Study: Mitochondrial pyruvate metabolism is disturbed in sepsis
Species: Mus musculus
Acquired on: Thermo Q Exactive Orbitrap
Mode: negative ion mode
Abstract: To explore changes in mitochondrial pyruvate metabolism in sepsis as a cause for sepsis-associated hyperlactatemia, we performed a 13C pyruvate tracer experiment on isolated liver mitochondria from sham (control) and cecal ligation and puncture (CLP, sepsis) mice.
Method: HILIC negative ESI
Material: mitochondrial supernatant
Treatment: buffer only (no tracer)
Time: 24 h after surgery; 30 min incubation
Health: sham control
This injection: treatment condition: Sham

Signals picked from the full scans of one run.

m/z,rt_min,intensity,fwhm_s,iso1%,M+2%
128.108,18.02,8.1e5,40,-,-
205.035,18.02,4.3e5,27,-,-
174.085,18.02,3.0e5,29,-,-
154.124,18.03,3.0e5,45,-,-
147.030,18.05,9.6e5,7,-,-
147.030,18.11,9.4e5,4,-,-
130.944,18.12,1.0e7,4,-,-
147.030,18.16,8.9e5,2,-,-
243.123,18.23,4.0e5,47,-,-
115.040,18.26,3.8e6,72,-,-
147.030,18.26,1.0e6,8,-,-
143.071,18.37,2.8e6,51,-,-
243.171,18.37,3.6e5,67,-,-
137.024,18.38,1.4e6,31,8,-
228.087,18.43,5.5e5,55,-,-
147.030,18.45,9.6e5,8,-,-
195.150,18.45,6.5e5,55,-,-
219.087,18.56,4.0e5,28,-,-
169.012,18.56,3.3e5,184,-,-
147.030,18.61,9.3e5,6,-,-
115.922,18.65,7.3e5,3,-,-
154.051,18.66,1.3e6,28,-,-
230.139,18.66,7.5e5,43,-,-
187.117,18.66,4.0e5,40,-,-
155.002,18.67,5.8e6,48,-,-
186.113,18.70,4.2e6,51,-,-
231.087,18.74,4.5e5,29,-,-
203.092,18.79,3.2e5,54,-,-
282.170,18.80,3.4e5,56,-,-
147.030,18.82,1.1e6,10,-,-
147.030,18.92,1.1e6,6,-,-
212.092,18.96,1.2e6,138,-,-
147.030,18.99,1.1e6,6,-,-
225.160,19.00,4.3e5,44,-,-
260.186,19.04,3.7e5,74,-,-
178.087,19.07,1.4e6,44,12,-
147.030,19.07,1.2e6,5,-,-
273.181,19.11,3.5e5,98,-,-
221.139,19.13,3.3e5,81,-,-
155.002,19.18,5.6e6,146,-,-
296.185,19.21,6.3e5,66,-,-
158.090,19.31,9.3e5,52,-,-
185.043,19.32,3.0e5,168,-,-
157.087,19.35,1.1e7,34,-,-
260.149,19.35,1.2e6,71,14,-
239.089,19.38,3.3e5,40,-,-
171.066,19.40,4.1e6,33,9,-
99.082,19.40,1.4e6,34,-,-
169.062,19.40,9.4e5,27,-,-
240.087,19.45,7.0e5,33,-,-
285.181,19.45,5.8e5,52,-,-
282.133,19.46,5.9e5,35,-,-
147.030,19.47,1.1e6,9,-,-
239.139,19.48,1.3e6,38,-,-
172.098,19.53,4.9e6,134,9,-
163.040,19.54,6.8e5,33,-,-
199.097,19.63,5.4e5,40,-,-
147.030,19.64,1.1e6,8,-,-
188.101,19.69,5.4e5,26,-,-
141.019,19.71,3.6e5,3,-,-
187.097,19.76,6.3e6,28,-,-
135.045,19.76,5.4e6,12,-,-
195.100,19.76,7.8e5,25,-,-
222.149,19.76,6.6e5,93,-,-
130.944,19.77,1.1e7,7,-,-
136.048,19.80,4.9e5,20,-,-
97.066,19.80,3.9e5,36,-,-
286.237,19.81,8.6e5,57,18,-
203.128,19.81,6.2e5,83,-,-
135.045,19.85,4.8e6,4,-,-
147.030,19.85,1.1e6,5,-,-
250.108,19.94,4.8e6,34,-,-
141.019,19.94,4.2e5,5,-,-
171.103,19.95,4.6e6,37,-,-
300.216,19.95,3.9e5,56,-,-
180.066,19.96,3.8e5,89,-,-
147.030,19.97,1.2e6,11,-,-
251.111,19.97,6.3e5,33,-,-
252.087,19.98,4.7e5,26,-,-
172.106,19.98,4.5e5,37,-,-
141.019,19.98,4.1e5,2,-,-
141.019,20.01,4.4e5,5,-,-
185.129,20.03,4.0e5,44,-,-
187.117,20.07,4.1e5,33,-,-
214.108,20.08,2.7e6,49,-,-
169.087,20.08,1.5e6,110,-,-
100.077,20.08,4.7e5,27,-,-
141.019,20.12,4.7e5,6,-,-
147.030,20.14,1.2e6,4,-,-
147.041,20.16,1.3e6,24,-,-
215.111,20.19,3.1e5,42,-,-
125.097,20.20,9.5e5,79,-,-
198.113,20.22,2.6e6,40,-,-
147.030,20.22,1.3e6,6,-,-
154.124,20.22,1.2e6,22,-,-
256.227,20.25,9.2e5,40,-,-
224.165,20.28,3.3e5,38,-,-
399.321,20.28,3.1e5,32,-,-
147.030,20.29,1.2e6,6,-,-
353.160,20.31,3.4e5,27,-,-
201.132,20.37,5.5e5,30,-,-
290.196,20.37,3.2e5,97,-,-
246.170,20.42,3.0e5,47,-,-
200.129,20.44,4.7e6,33,-,-
147.030,20.46,1.2e6,10,-,-
189.077,20.46,6.9e5,34,-,-
353.160,20.56,3.2e5,13,-,-
298.201,20.58,5.9e5,38,-,-
353.160,20.61,3.3e5,3,-,-
147.030,20.63,1.1e6,9,-,-
182.118,20.66,7.0e6,38,10,-
272.113,20.67,1.3e6,50,16,-
227.176,20.67,3.7e5,71,-,-
295.201,20.70,9.3e5,27,-,-
147.030,20.75,1.1e6,5,-,-
147.030,20.78,1.1e6,49,-,-
353.160,20.79,3.1e5,12,-,-
241.105,20.80,1.9e6,21,-,-
219.102,20.80,4.1e5,22,-,-
319.211,20.83,4.1e5,11,-,-
369.175,20.86,3.2e5,22,-,-
168.066,20.87,1.2e6,81,-,-
124.113,20.87,3.2e5,19,-,-
179.035,20.87,3.0e5,30,-,-
159.099,20.88,8.6e5,8,-,-
184.098,20.89,4.0e6,24,9,-
168.103,20.89,1.0e6,44,-,-
159.109,20.90,3.3e5,8,-,-
159.106,20.91,1.0e6,5,-,-
243.142,20.92,4.8e5,34,-,-
187.117,20.96,7.7e5,33,-,-
339.227,20.97,2.2e6,25,20,-
253.119,20.97,8.7e5,24,-,-
137.085,20.99,7.1e5,24,-,-
279.206,21.01,3.8e6,25,19,-
256.118,21.01,2.4e6,132,-,-
122.061,21.01,7.3e5,67,-,-
186.113,21.02,7.9e6,32,-,-
126.092,21.02,4.6e5,38,-,-
252.087,21.04,5.1e5,30,-,-
355.222,21.05,3.7e5,21,-,-
226.072,21.05,3.0e5,83,-,-
159.106,21.06,3.9e5,10,-,-
258.134,21.09,3.7e6,32,13,-
313.212,21.10,1.7e6,31,18,-
253.191,21.10,8.1e5,32,-,-
257.122,21.10,3.5e5,53,-,-
353.160,21.12,3.0e5,13,-,-
185.027,21.15,5.3e6,30,9,-
232.118,21.15,3.0e5,217,-,-
212.165,21.16,4.3e6,34,13,-
302.196,21.16,7.6e5,41,-,-
328.248,21.16,3.2e5,23,-,-
272.186,21.17,2.0e6,36,17,-
326.196,21.20,1.2e6,28,-,-
189.113,21.20,3.2e5,19,-,-
187.061,21.23,9.4e5,58,-,-
271.154,21.24,6.8e5,40,-,-
353.160,21.28,3.7e5,20,-,-
243.123,21.29,7.8e5,25,-,-
286.237,21.31,2.1e6,30,18,-
312.180,21.31,9.8e5,22,-,-
198.077,21.31,4.7e5,173,-,-
226.072,21.31,3.4e5,27,-,-
113.097,21.33,7.8e6,8,-,-
227.128,21.33,2.5e6,21,13,-
245.139,21.33,5.0e5,32,-,-
252.123,21.34,1.7e6,31,16,-
270.097,21.34,3.1e5,38,-,-
241.107,21.37,3.3e5,18,-,-
100.934,21.38,9.4e6,252,-,-
113.097,21.38,8.9e6,13,8,-
239.089,21.38,9.9e5,18,-,-
143.071,21.39,3.0e6,24,8,-
215.092,21.39,5.8e5,21,-,-
115.040,21.42,4.6e6,320,-,-
214.144,21.42,2.5e6,23,12,-
246.134,21.42,8.7e5,17,-,-
367.160,21.42,4.2e5,12,-,-
197.082,21.42,3.3e5,25,-,-
269.113,21.46,6.9e5,21,-,-
214.108,21.48,2.8e6,34,10,-
244.118,21.48,1.4e6,29,11,-
245.158,21.52,1.8e6,17,-,-
209.137,21.52,3.7e5,42,-,-
371.290,21.54,3.4e5,30,-,-
313.248,21.55,3.5e5,23,-,-
130.087,21.56,7.1e5,78,-,-
287.168,21.57,3.3e5,32,-,-
298.237,21.60,7.4e5,23,-,-
395.148,21.62,7.2e5,60,-,-
257.150,21.63,4.2e5,71,-,-
298.128,21.65,7.9e5,33,-,-
173.082,21.65,3.6e6,26,9,-
174.077,21.65,6.2e5,21,-,-
265.130,21.71,4.2e5,18,-,-
216.124,21.74,1.3e6,19,-,-
241.107,21.74,3.1e5,4,-,-
116.928,21.75,1.0e7,32,-,-
171.103,21.75,5.9e6,36,10,-
184.098,21.75,4.9e6,22,10,-
128.108,21.75,2.1e6,21,-,-
153.056,21.75,2.0e6,97,9,-
242.103,21.76,8.8e5,68,-,-
294.131,21.77,3.8e5,17,-,-
464.104,21.78,6.8e5,53,-,-
422.202,21.79,4.2e5,19,-,-
268.227,21.81,3.9e5,21,-,-
274.165,21.84,2.1e6,24,-,-
264.136,21.84,8.6e5,24,-,-
441.296,21.84,6.1e5,14,24,-
255.072,21.84,4.1e5,61,-,-
192.139,21.85,1.7e6,27,15,-
317.206,21.85,6.1e5,29,-,-
241.108,21.85,3.5e5,12,-,-
266.133,21.85,3.0e5,23,-,-
386.253,21.88,3.6e5,42,-,-
289.184,21.91,2.0e6,35,-,-
316.175,21.91,4.9e5,90,-,-
388.269,21.91,3.9e5,38,-,-
337.284,21.93,4.6e5,86,-,-
297.217,21.93,3.8e5,26,-,-
280.154,21.98,1.0e6,39,-,-
194.118,22.01,7.7e5,31,-,-
250.119,22.01,5.0e5,25,-,-
240.069,22.01,4.2e5,15,-,-
211.097,22.09,5.3e5,36,-,-
119.025,22.09,3.5e5,380,-,-
272.186,22.14,6.1e6,24,15,-
213.169,22.14,3.4e5,34,-,-
236.092,22.15,4.8e5,21,-,-
284.222,22.17,4.4e6,29,18,-
230.103,22.18,4.4e6,19,11,-
159.122,22.18,6.7e5,90,-,-
271.202,22.18,3.1e5,129,-,-
529.422,22.20,3.1e5,19,-,-
199.097,22.21,9.9e5,34,-,-
269.121,22.21,4.9e5,47,-,-
199.117,22.21,3.0e5,54,-,-
168.139,22.22,2.2e6,17,-,-
325.248,22.23,5.7e5,27,-,-
158.119,22.24,6.7e6,107,-,-
125.061,22.24,1.9e6,60,-,-
154.124,22.24,8.4e5,27,-,-
147.030,22.24,7.2e5,12,-,-
510.329,22.24,5.3e5,18,-,-
232.155,22.24,3.2e5,40,-,-
268.118,22.25,3.8e6,50,-,-
220.097,22.25,3.6e5,53,-,-
256.191,22.25,3.2e5,66,-,-
314.232,22.26,3.4e5,24,-,-
185.082,22.27,3.1e6,54,-,-
286.237,22.27,2.3e6,31,-,-
273.181,22.28,6.3e5,24,-,-
300.262,22.28,3.0e5,14,-,-
196.061,22.29,4.5e6,16,11,-
224.129,22.30,5.2e6,55,-,-
186.085,22.30,3.5e5,38,-,-
231.171,22.31,5.3e5,23,-,-
227.176,22.33,1.5e6,30,-,-
225.132,22.33,6.4e5,32,-,-
287.241,22.34,4.7e5,24,-,-
401.337,22.34,3.2e5,35,-,-
192.103,22.35,3.8e5,76,-,-
226.108,22.36,1.8e6,61,-,-
174.113,22.36,1.3e6,36,-,-
171.150,22.36,3.0e5,23,-,-
201.124,22.37,1.6e6,18,-,-
169.050,22.37,3.9e5,18,-,-
255.134,22.39,7.9e5,16,-,-
237.160,22.44,1.0e6,19,-,-
240.123,22.46,5.5e6,84,15,-
168.989,22.47,1.3e6,14,-,-
254.085,22.47,1.0e6,19,-,-
212.979,22.47,6.4e5,13,-,-
319.141,22.47,4.6e5,15,-,-
369.175,22.47,3.0e5,77,-,-
357.274,22.48,3.5e5,36,-,-
155.108,22.49,5.0e5,36,-,-
142.087,22.50,4.5e6,26,7,-
213.124,22.50,3.4e6,17,10,-
274.201,22.53,1.4e6,39,18,-
144.103,22.53,9.0e5,258,-,-
314.269,22.53,8.1e5,17,20,-
346.160,22.53,3.4e5,15,-,-
266.139,22.54,1.5e6,28,-,-
352.156,22.54,1.3e6,104,-,-
283.117,22.54,1.3e6,17,-,-
246.134,22.54,6.6e5,31,-,-
385.305,22.54,3.6e5,27,-,-
314.123,22.54,3.2e5,34,-,-
283.165,22.55,5.9e5,22,-,-
281.222,22.55,3.8e5,100,-,-
230.139,22.57,1.4e6,24,13,-
209.165,22.61,8.8e6,23,-,-
269.186,22.62,4.1e5,35,-,-
210.169,22.65,1.1e6,24,-,-
299.160,22.65,3.6e5,26,-,-
201.077,22.67,9.7e5,29,-,-
271.056,22.69,6.9e5,13,-,-
255.171,22.69,4.4e5,40,-,-
238.071,22.69,3.4e5,13,-,-
270.243,22.70,6.4e6,29,17,-
356.206,22.71,8.5e5,25,-,-
100.934,22.73,9.7e6,78,-,-
211.133,22.73,7.5e6,13,13,-
224.165,22.73,7.6e5,27,-,-
209.129,22.73,7.2e5,21,-,-
169.050,22.73,4.0e5,10,-,-
147.030,22.73,7.9e5,104,-,-
270.080,22.74,4.9e5,12,-,-
149.061,22.74,3.5e5,18,-,-
260.149,22.75,8.1e6,15,14,-
185.129,22.75,1.5e6,20,-,-
278.115,22.76,1.7e6,18,-,-
264.123,22.76,1.5e6,18,17,-
115.920,22.76,1.1e6,3,-,-
280.112,22.76,5.5e5,17,-,-
86.061,22.76,4.6e5,52,-,-
128.080,22.81,3.7e5,24,-,-
230.175,22.83,1.6e6,22,-,-
501.281,22.83,5.6e5,13,-,-
357.237,22.83,3.4e5,29,-,-
113.061,22.84,2.7e6,26,-,-
115.076,22.84,2.0e6,21,-,-
285.189,22.84,5.6e5,17,-,-
302.159,22.85,1.2e6,26,-,-
343.258,22.85,8.1e5,17,-,-
184.106,22.85,3.5e5,14,-,-
85.029,22.86,2.1e6,100,-,-
139.113,22.86,6.5e5,15,-,-
127.076,22.87,4.9e6,25,-,-
330.154,22.87,7.8e5,21,-,-
183.102,22.88,3.2e6,16,-,-
284.185,22.88,3.1e6,20,-,-
178.087,22.88,1.1e6,25,-,-
358.058,22.88,7.1e5,14,-,-
299.196,22.88,4.0e5,31,-,-
312.144,22.89,4.9e5,98,-,-
254.103,22.94,1.1e6,45,-,-
328.267,22.94,4.7e5,18,-,-
194.155,22.96,3.4e5,60,-,-
327.263,22.97,2.2e6,17,-,-
73.029,22.98,5.1e6,4,-,-
156.139,22.98,2.1e6,14,-,-
455.275,22.98,1.6e6,14,-,-
471.271,22.98,9.0e5,12,32,-
212.123,22.98,3.7e5,7,-,-
487.265,22.98,3.6e5,14,-,-
438.197,22.99,4.5e5,13,-,-
169.087,23.00,3.0e6,16,9,-
441.260,23.00,6.0e5,11,-,-
457.291,23.00,4.9e5,14,-,-
228.117,23.00,3.9e5,14,-,-
442.299,23.00,3.1e5,9,-,-
237.124,23.01,5.9e5,15,-,-
308.116,23.01,3.0e5,15,-,-
425.264,23.02,1.9e6,10,24,-
422.202,23.03,1.5e6,14,16,-
328.048,23.03,7.9e5,14,-,-
159.103,23.04,1.1e7,59,-,-
188.093,23.04,2.3e6,33,-,-
285.181,23.04,1.6e6,33,-,-
441.296,23.04,1.1e6,15,-,-
294.131,23.04,1.0e6,14,-,-
125.097,23.04,9.2e5,24,-,-
498.318,23.04,5.5e5,11,-,-
456.278,23.04,3.6e5,15,-,-
288.144,23.04,3.6e5,62,-,-
171.122,23.04,3.5e5,23,-,-
541.313,23.04,3.0e5,17,-,-
73.029,23.05,7.1e6,7,-,-
241.107,23.05,6.4e5,48,-,-
293.222,23.05,4.0e5,21,-,-
401.228,23.05,3.5e5,15,-,-
499.302,23.05,3.5e5,26,-,-
228.131,23.05,3.1e5,6,-,-
195.102,23.05,3.1e5,93,-,-
310.237,23.06,3.7e5,18,-,-
299.185,23.07,4.1e5,14,-,-
226.138,23.08,2.0e6,5,-,-
439.280,23.09,4.8e6,10,-,-
511.339,23.09,6.9e5,19,-,-
461.262,23.09,5.2e5,11,-,-
455.311,23.10,2.1e6,15,27,-
467.276,23.10,5.8e5,15,-,-
262.120,23.10,5.2e5,18,-,-
214.133,23.10,3.7e5,20,-,-
310.125,23.10,3.6e5,25,-,-
483.307,23.10,3.5e5,21,-,-
212.124,23.10,3.3e5,13,-,-
485.286,23.10,3.3e5,23,-,-
469.291,23.11,2.5e6,13,26,-
228.148,23.11,2.1e6,15,-,-
226.180,23.11,6.1e5,18,-,-
169.123,23.11,5.3e5,26,-,-
194.082,23.11,4.9e5,124,-,-
527.333,23.11,3.4e5,24,-,-
440.284,23.12,1.0e6,10,-,-
512.333,23.12,5.8e5,11,-,-
